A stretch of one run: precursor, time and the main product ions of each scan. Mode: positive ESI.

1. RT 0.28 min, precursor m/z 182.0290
58.9608,5 | 72.9372,15 | 90.9475,9 | 113.9636,88 | 116.9660,14 | 117.9974,4 | 130.9819,15 | 131.9742,43 | 141.9585,20 | 144.9974,11 |
156.9973,7 | 159.0129,100 | 159.9689,25 | 160.0135,11

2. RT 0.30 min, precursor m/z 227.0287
58.9613,39 | 81.0705,4 | 84.9603,5 | 99.9869,100 | 100.9485,27 | 117.9975,87 | 128.9517,5 | 136.0082,28 | 141.0155,21 | 151.1135,5 |
159.0253,5 | 162.0088,4 | 163.9414,9 | 167.0716,5 | 190.9988,5 | 203.9412,9 | 205.0124,19 | 211.1288,5

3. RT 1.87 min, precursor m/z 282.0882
68.0497,4 | 92.0493,9 | 108.0443,29 | 109.0476,8 | 122.0712,5 | 124.0869,66 | 125.0905,15 | 157.0147,6 | 158.0065,45 | 159.0099,8 |
204.0436,7 | 205.0467,13 | 206.0387,100 | 207.0425,20 | 213.1132,8 | 282.0889,36

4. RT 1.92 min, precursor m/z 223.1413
113.9636,20 | 119.0499,2 | 131.9743,7 | 137.9655,4 | 141.9586,22 | 153.9600,2 | 155.9746,34 | 156.9834,10 | 159.9688,23 | 174.9950,7 |
176.9806,23 | 177.9561,17 | 178.9592,2 | 194.9938,5 | 199.9964,27 | 200.9721,29 | 201.9767,5 | 223.1413,100

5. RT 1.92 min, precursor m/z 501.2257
223.1414,100 | 224.1474,11 | 301.0710,41

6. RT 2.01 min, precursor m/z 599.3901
84.0812,7 | 85.8629,5 | 100.0116,5 | 102.0913,100 | 123.1180,7 | 216.1256,28 | 298.2030,8 | 385.2733,9

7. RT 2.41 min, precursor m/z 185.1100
55.9348,25 | 84.9596,100 | 90.9474,13 | 102.9700,24 | 105.9346,16 | 114.9561,7 | 116.9718,7 | 117.9796,9 | 120.9807,10 | 123.9453,24 |
128.9506,19 | 135.9452,10 | 143.9967,17 | 146.9612,16 | 153.9557,8 | 162.0069,20 | 163.9400,34 | 181.9505,20

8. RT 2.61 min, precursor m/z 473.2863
107.0864,21 | 125.0961,55 | 126.0999,5 | 162.0766,14 | 184.1715,6 | 199.2149,5 | 202.1074,32 | 213.1073,4 | 326.1985,10 | 333.1696,18 |
363.7961,5 | 373.1965,49 | 374.2064,18 | 473.2856,100

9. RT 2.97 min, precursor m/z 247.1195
108.0691,1 | 113.0721,2 | 124.0869,9 | 125.0912,1 | 135.0566,1 | 147.9631,1 | 175.0740,9 | 176.0791,1 | 184.9713,1 | 201.9455,1 |
206.9507,2 | 224.9612,3 | 247.1182,100

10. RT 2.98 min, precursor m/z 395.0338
123.1181,6 | 202.1099,4 | 311.0843,4 | 349.0316,7 | 352.0207,5 | 355.0474,4 | 367.0375,74 | 368.0467,5 | 370.0289,4 | 385.0480,100 |
386.0571,18 | 387.0560,4

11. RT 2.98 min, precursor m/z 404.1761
98.0963,37 | 126.0912,100 | 127.0961,10 | 156.0113,17 | 291.0897,38 | 292.0950,5

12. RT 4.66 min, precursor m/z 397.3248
71.0860,4 | 101.0600,4 | 111.0444,4 | 129.0554,6 | 147.0662,8 | 379.3126,100 | 380.3154,46 | 397.3246,46

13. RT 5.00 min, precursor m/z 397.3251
115.9641,6 | 379.2669,5 | 379.3133,100 | 380.3160,37 | 381.3148,6 | 397.3239,20

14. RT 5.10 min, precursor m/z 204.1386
57.0706,2 | 88.9690,3 | 113.9649,7 | 116.0535,5 | 128.9507,11 | 131.9749,2 | 135.9712,2 | 139.9835,3 | 139.9947,2 | 146.9628,10 |
149.0235,12 | 162.9091,8 | 176.9716,12 | 189.1157,3 | 194.9843,4 | 204.1381,100

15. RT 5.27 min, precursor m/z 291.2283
57.0705,9 | 81.0705,14 | 123.0239,100 | 172.8936,9

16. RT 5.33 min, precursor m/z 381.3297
64.0166,1 | 95.0166,1 | 129.0478,15 | 131.0287,3 | 145.0447,22 | 347.2918,2 | 363.3188,6 | 364.3270,1 | 365.3036,3 | 381.3291,100

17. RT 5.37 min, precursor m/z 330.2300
95.0162,5 | 124.0886,10 | 153.0030,17 | 155.0207,15 | 165.1157,12 | 171.0139,100 | 172.0158,6 | 207.1242,18 | 221.1047,8 | 223.1208,12 |
239.1129,36 | 240.1166,4 | 265.8926,5 | 285.8564,4 | 307.2112,19 | 308.2161,5 | 308.8725,9

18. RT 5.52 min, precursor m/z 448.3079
57.0706,22 | 145.0649,30 | 146.0696,6 | 201.1272,100 | 202.1331,20 | 222.9550,4 | 257.1932,16 | 273.1522,20 | 283.1356,6 | 301.1462,8 |
319.1590,46 | 320.1591,6 | 321.2158,8 | 329.2161,8 | 339.2255,19 | 375.2161,49 | 376.2265,8 | 431.2872,5

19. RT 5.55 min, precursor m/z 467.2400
170.9971,9 | 174.9900,21 | 181.0546,8 | 185.0105,20 | 189.0054,42 | 191.0008,13 | 199.0264,18 | 203.0215,27 | 205.0194,9 | 213.0453,14 |
217.0397,9 | 227.0610,7 | 337.1686,16 | 339.1830,100 | 340.1857,25 | 341.1779,25 | 357.1925,14 | 380.2147,7

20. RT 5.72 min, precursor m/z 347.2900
57.0707,3 | 90.9772,3 | 123.0808,3 | 206.0685,3 | 231.8039,4 | 302.2497,13 | 347.2923,100

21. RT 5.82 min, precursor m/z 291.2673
80.0746,4 | 95.0859,5 | 230.2282,4 | 269.0584,14 | 291.2670,100

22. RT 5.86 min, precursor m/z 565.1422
90.9765,100 | 158.9639,33 | 226.9511,21 | 311.2931,22 | 329.2416,79 | 330.2456,20 | 429.1672,15 | 430.1783,7

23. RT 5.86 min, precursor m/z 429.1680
90.9765,100 | 158.9639,60 | 226.9514,70 | 383.2914,4

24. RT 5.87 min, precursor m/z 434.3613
90.9765,59 | 158.9660,29 | 184.8906,7 | 207.8514,7 | 225.7879,6 | 252.8780,7 | 282.2682,6 | 311.2979,9 | 388.3560,49 | 393.2967,100 |
394.3087,32 | 398.3158,6 | 434.3643,60

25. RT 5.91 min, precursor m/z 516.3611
59.0608,100 | 90.9775,26 | 158.9653,9 | 305.1306,9 | 361.1927,45 | 417.2618,12 | 424.1074,7

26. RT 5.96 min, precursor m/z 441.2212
57.0707,4 | 59.0611,8 | 90.9766,100 | 158.9658,16 | 159.8326,5 | 327.2258,64 | 328.2369,18 | 373.2338,54 | 374.2411,15 | 400.4274,4

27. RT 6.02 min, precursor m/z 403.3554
64.9782,5 | 90.9765,100 | 132.9885,5 | 158.9639,69 | 226.9514,19 | 294.9422,5 | 403.3545,46

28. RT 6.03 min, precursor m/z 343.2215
89.0602,12 | 90.9776,33 | 107.9669,47 | 132.8974,6 | 189.1292,6 | 299.1995,11 | 312.1162,8 | 343.2216,100

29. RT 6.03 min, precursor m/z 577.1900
90.9767,73 | 226.9550,8 | 287.2118,6 | 327.2264,55 | 328.2332,9 | 373.2322,100 | 374.2413,12 | 500.9301,6 | 518.7986,6 | 529.9956,7

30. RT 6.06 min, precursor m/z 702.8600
90.9766,94 | 158.9639,66 | 226.9510,100 | 294.9433,19 | 362.9294,6 | 389.7780,4 | 693.8246,5

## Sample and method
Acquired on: Q Exactive
Method: C18 RP-UHPLC, positive mode, Q Exactive
Run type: blank
Study: ONR HumanStudy
Accession: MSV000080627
